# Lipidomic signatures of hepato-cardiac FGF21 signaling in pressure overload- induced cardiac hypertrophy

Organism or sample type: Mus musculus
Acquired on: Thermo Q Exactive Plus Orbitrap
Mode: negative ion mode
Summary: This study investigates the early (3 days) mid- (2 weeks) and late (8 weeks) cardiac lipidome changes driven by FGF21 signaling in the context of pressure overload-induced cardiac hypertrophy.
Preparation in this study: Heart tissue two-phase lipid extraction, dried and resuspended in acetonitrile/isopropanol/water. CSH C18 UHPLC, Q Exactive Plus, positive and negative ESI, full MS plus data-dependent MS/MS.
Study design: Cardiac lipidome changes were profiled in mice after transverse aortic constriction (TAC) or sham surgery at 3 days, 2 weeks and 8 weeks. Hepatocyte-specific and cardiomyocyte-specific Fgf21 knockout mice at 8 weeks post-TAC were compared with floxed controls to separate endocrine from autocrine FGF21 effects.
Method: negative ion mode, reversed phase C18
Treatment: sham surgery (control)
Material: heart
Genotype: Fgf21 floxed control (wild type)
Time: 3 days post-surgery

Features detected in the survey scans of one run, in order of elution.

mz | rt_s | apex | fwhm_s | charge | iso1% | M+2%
631.0411 | 448 | 6.5e4 | 47 | - | - | -
942.5544 | 449 | 1.1e5 | 11 | 1 | 64 | -
353.0048 | 449 | 9.5e4 | 29 | - | - | -
505.0117 | 449 | 9.1e4 | 37 | - | - | -
978.5072 | 449 | 8.9e4 | 17 | - | - | -
832.5885 | 449 | 7.8e4 | 13 | - | - | -
367.0205 | 449 | 7.2e4 | 36 | - | - | -
179.0114 | 449 | 6.7e4 | 19 | - | - | -
697.0499 | 449 | 6.6e4 | 29 | - | - | -
886.4393 | 449 | 1.0e5 | 10 | - | - | -
186.9977 | 449 | 1.0e5 | 42 | - | - | -
533.0424 | 449 | 8.6e4 | 96 | - | - | -
1013.5064 | 449 | 8.3e4 | 11 | 1 | 72 | -
896.5644 | 449 | 7.4e4 | 13 | - | - | -
758.5140 | 449 | 7.1e4 | 21 | - | - | -
274.9959 | 449 | 6.2e4 | 31 | - | - | -
798.5383 | 450 | 1.9e5 | 11 | - | - | -
204.9395 | 450 | 9.6e4 | 45 | - | - | -
183.0064 | 450 | 8.4e4 | 35 | - | - | -
222.8838 | 450 | 8.2e4 | 5 | - | - | -
977.5066 | 451 | 1.7e5 | 13 | - | - | -
220.8867 | 451 | 1.1e5 | 7 | - | - | -
768.5570 | 451 | 9.9e4 | 8 | 1 | 66 | -
395.0153 | 451 | 8.4e4 | 25 | - | - | -
269.0021 | 451 | 6.6e4 | 12 | - | - | -
286.9962 | 451 | 6.6e4 | 23 | - | - | -
435.0276 | 451 | 6.7e4 | 29 | - | - | -
344.9983 | 451 | 6.2e4 | 21 | - | - | -
319.0025 | 452 | 1.0e5 | 36 | - | - | -
332.9984 | 452 | 7.0e4 | 30 | - | - | -
874.5612 | 453 | 7.5e4 | 30 | - | - | -
657.0566 | 453 | 6.9e4 | 28 | - | - | -
679.0591 | 453 | 6.6e4 | 31 | - | - | -
241.0101 | 454 | 1.5e5 | 35 | - | - | -
315.0077 | 454 | 8.8e4 | 70 | - | - | -
236.9789 | 454 | 6.7e4 | 7 | - | - | -
188.9970 | 455 | 1.5e5 | 44 | - | - | -
295.0013 | 455 | 8.0e4 | 33 | - | - | -
257.0051 | 455 | 7.8e4 | 40 | - | - | -
523.0402 | 455 | 6.4e4 | 21 | - | - | -
342.8556 | 455 | 1.8e5 | 18 | - | - | -
777.5489 | 455 | 1.1e5 | 7 | - | - | -
297.1627 | 455 | 7.1e4 | 37 | - | - | -
287.0325 | 455 | 6.7e4 | 30 | - | - | -
173.0019 | 455 | 6.6e4 | 27 | - | - | -
491.0340 | 455 | 6.5e4 | 43 | - | - | -
307.0023 | 455 | 6.4e4 | 38 | - | - | -
647.0528 | 455 | 6.3e4 | 23 | - | - | -
890.5928 | 456 | 2.3e5 | 11 | 1 | 45 | -
341.8578 | 456 | 1.4e5 | 27 | - | - | -
246.9998 | 456 | 1.4e5 | 42 | - | - | -
305.0032 | 456 | 8.9e4 | 22 | - | - | -
276.9917 | 456 | 7.9e4 | 38 | - | - | -
230.9880 | 456 | 7.6e4 | 6 | - | - | -
239.0142 | 456 | 7.0e4 | 12 | - | - | -
401.0424 | 456 | 6.9e4 | 36 | - | - | -
597.0556 | 456 | 6.5e4 | 18 | - | - | -
305.0232 | 457 | 1.1e5 | 40 | - | - | -
245.0041 | 457 | 9.0e4 | 28 | - | - | -
565.0487 | 457 | 8.1e4 | 40 | - | - | -
461.0435 | 457 | 6.8e4 | 22 | - | - | -
435.0078 | 457 | 6.6e4 | 22 | - | - | -
433.0483 | 457 | 6.3e4 | 22 | - | - | -
195.0064 | 457 | 6.3e4 | 33 | - | - | -
950.5593 | 457 | 1.2e5 | 11 | 1 | 48 | -
212.9971 | 457 | 9.7e4 | 3 | - | - | -
298.9962 | 457 | 8.0e4 | 14 | - | - | -
164.9956 | 457 | 7.7e4 | 35 | - | - | -
185.0020 | 457 | 7.2e4 | 36 | - | - | -
792.5568 | 458 | 2.2e5 | 8 | 1 | 45 | -
985.5116 | 458 | 1.8e5 | 12 | 1 | 63 | 33
984.5134 | 458 | 1.0e5 | 10 | - | - | -
776.5616 | 458 | 8.4e4 | 13 | 1 | 60 | -
287.0126 | 458 | 7.0e4 | 10 | - | - | -
411.0465 | 458 | 6.2e4 | 9 | - | - | -
308.9980 | 459 | 1.0e5 | 36 | - | - | -
521.0443 | 459 | 6.8e4 | 27 | - | - | -
707.0534 | 459 | 6.3e4 | 26 | - | - | -
206.9878 | 459 | 9.6e4 | 36 | - | - | -
230.9881 | 459 | 6.5e4 | 5 | - | - | -
356.9995 | 460 | 9.3e4 | 36 | - | - | -
262.9950 | 460 | 9.2e4 | 39 | - | - | -
597.0188 | 460 | 7.7e4 | 40 | - | - | -
575.0528 | 460 | 7.5e4 | 38 | - | - | -
513.0359 | 460 | 6.4e4 | 30 | - | - | -
742.5406 | 461 | 9.8e4 | 9 | - | - | -
255.0261 | 461 | 7.2e4 | 34 | - | - | -
212.9972 | 461 | 9.5e4 | 6 | - | - | -
832.5128 | 461 | 9.4e4 | 7 | - | - | -
268.9857 | 461 | 8.2e4 | 30 | - | - | -
248.9990 | 461 | 7.9e4 | 28 | - | - | -
531.0269 | 461 | 7.5e4 | 22 | - | - | -
359.0143 | 461 | 7.3e4 | 14 | - | - | -
411.0098 | 461 | 7.0e4 | 24 | - | - | -
373.0110 | 462 | 1.3e5 | 34 | - | - | -
363.0094 | 462 | 7.4e4 | 20 | - | - | -
527.0150 | 462 | 7.3e4 | 52 | - | - | -
914.4562 | 462 | 2.6e5 | 11 | 1 | 40 | -
912.4559 | 462 | 1.4e5 | 11 | - | - | -
865.4524 | 463 | 2.3e5 | 12 | 1 | 40 | -
